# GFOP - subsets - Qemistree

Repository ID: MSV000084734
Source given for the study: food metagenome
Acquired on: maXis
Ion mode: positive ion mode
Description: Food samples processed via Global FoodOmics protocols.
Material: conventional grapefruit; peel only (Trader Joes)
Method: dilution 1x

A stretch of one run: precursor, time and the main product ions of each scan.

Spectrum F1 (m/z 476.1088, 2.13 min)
163.0392 100
185.0241 11
317.0868 38

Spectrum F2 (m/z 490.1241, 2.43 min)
163.0393 100
164.0446 10
185.0206 21
331.0990 39

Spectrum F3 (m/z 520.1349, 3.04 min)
193.0488 73
215.0327 100
331.1006 99
332.1068 7
377.0863 10

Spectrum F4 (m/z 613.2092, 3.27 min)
289.1076 3
451.1566 59
452.1590 10
613.2097 100

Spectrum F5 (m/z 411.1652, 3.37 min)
107.0467 4
109.0297 4
163.0399 100
164.0401 12
189.0573 4
189.0893 11
207.1021 6
231.1001 17

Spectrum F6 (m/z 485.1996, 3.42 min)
127.0393 2
163.0391 12
164.0416 1
169.1258 1
194.0694 1
251.0862 4
353.1595 2
387.1346 2
485.1999 100

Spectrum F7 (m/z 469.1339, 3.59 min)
99.0482 5
103.0379 8
127.0383 22
140.0687 13
163.0395 100
164.0423 12

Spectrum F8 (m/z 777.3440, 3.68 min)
58.0679 1
160.0761 3
189.0927 1
205.1339 8
206.1370 1
207.1023 1
231.1019 6
232.1017 1
243.1024 2
249.1120 1
257.1166 1
390.1707 5
391.1774 1
432.1785 1
516.2036 1
534.2139 3
535.2148 1
552.2198 2
615.2908 14
616.2924 5
617.2984 1
777.3438 100

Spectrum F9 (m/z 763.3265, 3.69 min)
148.0776 5
160.0744 6
191.1201 11
203.1053 18
204.1107 17
209.0839 6
231.1005 11
245.1162 9
246.1174 7
263.1282 100
264.1314 52
265.1343 14
282.1403 9
483.1881 34
484.1905 7
499.1469 6
601.2592 6
644.0076 5
763.3271 21

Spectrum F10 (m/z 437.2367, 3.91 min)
127.0387 4
130.0862 4
147.0437 24
151.1112 4
153.0170 29
163.0402 11
164.0439 3
175.1179 9
191.0699 4
203.1093 9
221.1154 4
273.0763 100
274.0788 21
437.2380 19

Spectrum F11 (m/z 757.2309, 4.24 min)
127.0377 6
287.0929 7
312.1820 7
387.1016 4
433.1420 5
465.1757 7
595.1807 17
596.1816 4
757.2303 100

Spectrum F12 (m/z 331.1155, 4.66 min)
163.0380 22
313.1027 3
331.1154 100

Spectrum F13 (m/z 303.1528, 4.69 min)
186.0821 3
189.0564 10
191.0743 4
197.0749 6
206.0959 3
213.1045 4
218.1017 3
221.1045 3
227.1063 3
231.1032 3
243.0990 5
250.1039 5
256.1016 14
257.1102 3
265.1092 27
266.1507 3
280.1497 6
288.1485 20
289.1511 7
294.1479 36
301.1060 4
303.1525 100

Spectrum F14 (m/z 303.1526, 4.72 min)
170.0516 3
183.0585 3
187.0919 3
189.0551 7
191.0768 6
192.0824 3
197.0752 3
198.0650 5
206.0857 5
212.1006 4
213.0515 3
218.1003 5
240.1167 3
246.1145 3
250.1056 8
256.1042 12
265.1086 23
288.1477 25
289.1500 5
294.1481 40
301.1048 6
303.1526 100

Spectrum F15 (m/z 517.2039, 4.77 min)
185.0207 5
185.0414 4
201.0372 17
203.0525 4
355.1714 47
356.1786 15
517.2047 100

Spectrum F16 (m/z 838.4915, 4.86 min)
810.4844 4
821.4595 4
838.4925 100

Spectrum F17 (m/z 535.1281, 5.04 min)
135.1140 5
153.1283 20
203.0338 100
204.0341 15
215.0332 11

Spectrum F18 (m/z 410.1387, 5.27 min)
131.0499 5
159.0392 4
168.0443 9
172.0522 5
177.0497 22
189.0547 20
219.0500 5
228.0548 16
237.0598 27
245.0652 7
246.0549 9
254.0705 62
255.0627 9
260.0641 4
263.0755 55
265.0645 4
271.0795 5
280.0862 100
281.0874 7
289.0905 39
317.0694 6
335.0804 11

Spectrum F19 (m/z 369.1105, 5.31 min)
129.0698 3
131.0495 10
159.0452 15
160.0477 3
173.0598 14
174.0631 5
175.0398 15
187.0399 16
189.0551 100
190.0595 12
201.0554 24
202.0579 6
203.0722 4
211.0769 3
213.0526 3
215.0746 6
215.1093 4
228.0782 7
243.1026 99
244.1026 14
261.1101 3
343.0858 3

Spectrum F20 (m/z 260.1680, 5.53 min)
58.9989 4
81.0667 6
86.9931 5
95.0874 4
103.0555 13
116.0526 5
131.0488 100
132.0506 8
156.1752 31
159.0443 11
161.0596 5
189.0549 81
190.0562 13
205.0579 4
214.1651 16
243.1414 5
260.1669 12

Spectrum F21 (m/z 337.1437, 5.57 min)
107.0861 22
135.1151 9
147.0454 8
159.0480 8
171.0471 6
187.0403 26
203.0336 24
215.0341 100
216.0395 13
229.0490 8
235.0791 6
241.0453 6
243.0614 7
255.0697 7
337.1433 15

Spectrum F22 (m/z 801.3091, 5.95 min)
369.1673 100
370.1707 23
455.1308 15
456.1335 4

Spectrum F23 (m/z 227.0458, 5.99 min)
105.0454 3
128.0494 32
129.0467 9
131.0289 4
155.0610 100
156.0640 6
158.0399 31
165.0451 5
173.0266 9
176.0520 5
184.0426 5
185.0486 4

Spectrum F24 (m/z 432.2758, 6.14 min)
138.0556 4
138.0928 4
154.0498 53
155.0534 6
180.0645 5
210.0769 17
228.0867 90
229.0907 9
230.0914 3
372.2556 6
403.1041 3
432.2746 100

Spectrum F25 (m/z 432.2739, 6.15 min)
133.0692 5
138.0901 8
154.0490 82
155.0557 8
164.0754 6
180.0684 12
210.0773 22
228.0867 100
229.0928 10
403.1029 6
432.2739 84

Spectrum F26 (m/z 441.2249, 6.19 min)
93.0710 7
98.9848 15
107.0868 19
119.0858 4
127.0157 16
135.1162 38
148.9977 100
163.0391 40
167.0079 5
175.0381 11
181.0597 5
185.0179 8
215.0447 11
248.0387 5
283.1072 14
284.1151 5
285.1481 4
319.1296 49
327.2320 11
337.1413 32
355.2267 9
441.2267 17

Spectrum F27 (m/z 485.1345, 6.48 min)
107.0475 7
108.0542 7
148.9976 100
150.0011 4
175.1123 3
176.1173 8
215.0444 21
216.0526 12
225.0154 3
229.0602 5
248.0418 30
283.1079 18
284.1148 26
285.1191 4
316.1062 11
359.1256 5
377.1375 8
378.1393 3
485.1342 35

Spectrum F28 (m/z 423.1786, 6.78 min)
109.0617 8
135.0766 9
177.1263 50
178.1319 6
221.1510 17
222.1597 44
223.1607 5
224.0090 16
225.0152 30
254.1479 12
423.1770 100

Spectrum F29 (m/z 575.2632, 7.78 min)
107.0865 5
135.1181 12
153.1274 41
154.1295 6
163.0404 81
164.0431 14
175.0397 7
189.0552 100
190.0603 8
203.0737 7
243.1012 49
244.1067 7
261.1128 55
262.1134 10

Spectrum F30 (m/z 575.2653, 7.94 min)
131.0481 6
135.1165 10
153.1291 30
163.0401 32
189.0545 100
190.0574 7
243.1012 22
244.1067 4
261.1127 34
262.1154 6

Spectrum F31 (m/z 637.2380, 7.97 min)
196.0139 12
214.0246 11
240.0030 42
241.0070 4
241.0460 4
242.0567 3
267.0975 6
283.0931 100
284.0993 17
298.0829 5
484.1115 66
485.1150 26
486.1183 5
509.2608 6
637.2420 49

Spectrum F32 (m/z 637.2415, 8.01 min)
196.0146 10
203.0344 7
214.0227 15
225.0287 5
225.0511 8
240.0030 35
241.0462 17
242.0549 21
283.0945 100
284.0973 22
377.1338 6
435.2158 19
484.1115 96
485.1148 33
509.2636 13
637.2419 75

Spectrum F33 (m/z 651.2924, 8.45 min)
156.0202 9
185.0205 11
321.1469 10
337.1411 53
338.1454 6
353.2661 6
489.2539 4
498.1659 100
499.1700 48
500.1732 9
651.2941 93

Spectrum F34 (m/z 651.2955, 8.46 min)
156.0183 4
185.0215 12
321.1490 20
337.1408 40
338.1458 10
498.1659 100
499.1698 53
500.1720 14
651.2943 76

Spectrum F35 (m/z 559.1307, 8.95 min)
223.0636 7
225.0451 4
225.0631 4
226.0399 4
227.0395 4
268.9888 2
281.0490 4
287.0083 4
288.0073 2
299.0603 6
300.0612 4
301.0603 6
355.0671 3
356.0733 3
357.0686 12
358.0732 3
559.1317 100

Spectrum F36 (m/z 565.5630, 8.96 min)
281.2967 17
282.2815 100
283.2850 19
299.3056 21
300.3072 6
309.3256 18
310.3111 76
311.3144 15
327.3390 33
328.3435 5
565.5689 11

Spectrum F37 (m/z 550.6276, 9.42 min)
529.4833 5
547.4910 9
550.6283 100

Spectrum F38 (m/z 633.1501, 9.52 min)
73.0481 2
223.0646 7
224.0644 4
225.0549 5
227.0416 2
282.0506 2
283.0487 2
285.0093 6
286.0139 4
287.0080 4
299.0619 9
300.0611 4
301.0600 8
355.0698 8
356.0721 8
357.0681 16
358.0728 4
359.0320 2
361.0254 6
373.0990 5
431.0892 3
633.1501 100

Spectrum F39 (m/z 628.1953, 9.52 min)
73.0474 7
167.0549 7
223.0642 48
224.0635 13
225.0429 20
266.9994 11
281.0504 15
285.0093 28
286.0113 9
297.0812 8
299.0626 41
300.0625 15
301.0577 7
341.0198 9
355.0703 100
356.0706 36
357.0682 19
359.0284 24
360.0310 9
371.1016 18
372.1005 7
429.0899 9

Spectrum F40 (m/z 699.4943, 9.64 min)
105.0693 7
121.0988 11
135.1149 11
183.0421 8
248.2354 13
261.2228 14
263.2405 10
313.2700 16
384.3243 64
385.3281 15
401.3557 24
402.3573 11
502.4562 9
573.4908 100
574.4922 35
599.5046 20
601.5203 21
602.5261 8
603.5328 19
665.5948 18
666.6011 8
681.5988 8

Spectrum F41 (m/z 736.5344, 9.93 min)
184.0742 3
736.5352 100

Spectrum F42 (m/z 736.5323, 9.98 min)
184.0764 3
599.5088 3
736.5344 100

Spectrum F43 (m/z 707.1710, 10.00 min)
149.0464 3
223.0663 7
224.0637 4
225.0542 4
281.0507 3
285.0117 4
287.0055 3
299.0612 6
300.0637 3
301.0585 4
355.0711 7
356.0706 10
357.0697 14
359.0755 3
360.0299 4
361.0252 5
371.1013 4
372.1052 3
373.1023 6
429.0973 4
431.0931 3
707.1680 100

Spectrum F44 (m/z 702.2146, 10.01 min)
149.0446 12
223.0644 39
225.0410 20
267.0000 10
281.0523 17
285.0107 27
286.0133 8
297.0818 14
299.0621 54
300.0631 13
341.0184 17
355.0703 100
356.0712 38
357.0688 20
359.0280 38
360.0271 14
361.0262 8
371.1008 29
429.0907 21
430.0905 12
573.4874 27
574.4874 15

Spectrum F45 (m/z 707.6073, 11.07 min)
705.4747 2
705.5912 5
707.6058 100

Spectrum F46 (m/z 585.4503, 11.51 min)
529.3830 4
585.4507 100

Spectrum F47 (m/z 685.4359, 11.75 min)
685.4357 100

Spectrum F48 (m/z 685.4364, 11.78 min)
685.4363 100

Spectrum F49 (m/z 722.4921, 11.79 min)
495.2670 15
496.2717 5
551.3277 19
552.3307 6
607.3914 18
608.3943 7
663.4549 12
664.4584 6
685.4356 100
686.4385 27

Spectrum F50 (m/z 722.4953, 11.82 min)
439.2002 3
495.2660 11
496.2682 5
551.3303 18
552.3309 5
607.3898 12
608.3923 5
663.4550 9
664.4561 5
685.4368 100
686.4396 25

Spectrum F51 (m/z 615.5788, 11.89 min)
614.4839 2
615.5795 100
